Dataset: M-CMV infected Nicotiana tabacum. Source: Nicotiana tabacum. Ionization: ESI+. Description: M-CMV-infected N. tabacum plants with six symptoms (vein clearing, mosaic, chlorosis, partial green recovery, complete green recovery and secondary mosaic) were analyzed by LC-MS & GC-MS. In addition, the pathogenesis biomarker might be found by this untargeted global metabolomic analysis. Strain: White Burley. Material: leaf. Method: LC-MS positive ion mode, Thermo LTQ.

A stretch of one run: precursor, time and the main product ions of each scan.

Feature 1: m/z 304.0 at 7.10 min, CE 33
199.0/0.22
286.3/0.17
286.9/1.00

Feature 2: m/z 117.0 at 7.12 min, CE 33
61.0/0.13
70.0/0.05
74.0/0.04
83.8/1.00
84.8/0.10
87.8/0.06
89.0/0.04
97.9/0.06
98.9/0.19
99.9/0.08
117.0/0.34

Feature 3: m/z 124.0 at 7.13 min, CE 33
67.9/0.05
95.0/0.03
105.9/0.05
106.9/1.00
124.0/0.78

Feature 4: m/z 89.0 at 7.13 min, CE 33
60.8/0.15
88.8/1.00

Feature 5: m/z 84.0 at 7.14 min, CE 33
83.1/0.03
83.8/1.00

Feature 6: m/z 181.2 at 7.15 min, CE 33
133.0/0.64
133.9/1.00
135.0/0.29
162.0/0.07
163.0/0.27
164.1/0.04

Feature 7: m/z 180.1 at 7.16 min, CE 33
123.1/0.03
132.0/0.14
132.9/0.72
134.0/0.79
135.1/0.20
151.0/0.06
160.9/0.15
161.9/0.19
163.0/1.00
180.2/0.03

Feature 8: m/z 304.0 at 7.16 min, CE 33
199.1/0.27
285.4/0.04
286.4/0.29
287.1/1.00

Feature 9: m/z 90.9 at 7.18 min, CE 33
60.9/0.01
72.8/0.13
90.9/1.00

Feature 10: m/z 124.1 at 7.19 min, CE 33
67.9/0.06
78.8/0.04
95.0/0.03
106.0/0.10
106.8/1.00
124.0/0.87

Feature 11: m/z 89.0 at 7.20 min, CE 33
61.0/0.14
71.0/0.01
88.8/1.00

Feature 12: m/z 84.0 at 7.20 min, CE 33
83.8/1.00
